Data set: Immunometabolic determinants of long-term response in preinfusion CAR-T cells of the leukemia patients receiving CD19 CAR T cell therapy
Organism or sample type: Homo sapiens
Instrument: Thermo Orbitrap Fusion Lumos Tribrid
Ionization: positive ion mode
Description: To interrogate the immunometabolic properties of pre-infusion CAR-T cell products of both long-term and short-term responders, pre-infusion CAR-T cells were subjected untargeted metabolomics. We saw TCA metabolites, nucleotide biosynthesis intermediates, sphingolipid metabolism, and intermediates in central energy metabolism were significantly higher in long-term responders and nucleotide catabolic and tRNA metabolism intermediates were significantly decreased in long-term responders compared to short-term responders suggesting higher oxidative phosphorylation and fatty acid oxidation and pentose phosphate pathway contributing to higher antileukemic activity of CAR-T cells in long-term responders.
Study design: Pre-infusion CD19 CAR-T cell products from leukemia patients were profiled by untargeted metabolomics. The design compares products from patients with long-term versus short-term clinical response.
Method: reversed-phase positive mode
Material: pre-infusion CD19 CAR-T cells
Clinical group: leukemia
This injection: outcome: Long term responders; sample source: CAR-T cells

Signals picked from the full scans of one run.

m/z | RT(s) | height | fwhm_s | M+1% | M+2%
341.2872 | 558 | 4.9e5 | 30 | 25 | -
123.0803 | 558 | 4.9e5 | 8 | - | -
353.2871 | 558 | 4.8e5 | 20 | 21 | -
365.2871 | 558 | 4.5e5 | 21 | - | -
325.2925 | 558 | 4.0e5 | 10 | - | -
600.4687 | 558 | 3.5e5 | 4 | 36 | -
410.3478 | 558 | 3.5e5 | 3 | - | -
810.5570 | 558 | 3.5e5 | 3 | 58 | -
644.4949 | 558 | 3.4e5 | 4 | - | -
337.2739 | 558 | 2.6e5 | 5 | - | -
281.2476 | 558 | 2.0e5 | 16 | - | -
614.4479 | 558 | 1.8e5 | 3 | - | -
298.2742 | 558 | 1.8e5 | 3 | - | -
630.4790 | 558 | 9.5e5 | 3 | 31 | -
491.8761 | 559 | 8.6e5 | 5 | 34 | -
766.5331 | 559 | 5.3e5 | 6 | 48 | -
474.3476 | 559 | 1.8e5 | 5 | 65 | -
586.4529 | 559 | 9.6e5 | 3 | 29 | -
482.8611 | 559 | 6.0e5 | 5 | 54 | -
438.2982 | 559 | 3.2e5 | 6 | - | -
556.4422 | 559 | 3.1e5 | 5 | - | -
112.0868 | 561 | 1.5e6 | 6 | - | -
491.3744 | 561 | 1.5e6 | 5 | 19 | -
151.0978 | 561 | 1.2e6 | 2 | - | -
155.1291 | 561 | 1.1e6 | 2 | - | -
114.1024 | 561 | 1.0e6 | 2 | - | -
128.1182 | 561 | 9.6e5 | 3 | - | -
964.7139 | 561 | 9.6e5 | 6 | 52 | -
129.1022 | 561 | 8.9e5 | 2 | - | -
722.5062 | 561 | 6.5e5 | 4 | 34 | -
138.1025 | 561 | 6.1e5 | 7 | - | -
122.0712 | 561 | 5.9e5 | 3 | - | -
167.1290 | 561 | 5.0e5 | 3 | - | -
178.2861 | 561 | 4.9e5 | 4 | - | -
180.1244 | 561 | 4.7e5 | 3 | - | -
140.1181 | 561 | 4.3e5 | 6 | - | -
137.0821 | 561 | 4.2e5 | 4 | - | -
127.0865 | 561 | 3.7e5 | 49 | - | -
152.1182 | 561 | 3.7e5 | 6 | - | -
179.1292 | 561 | 3.7e5 | 4 | - | -
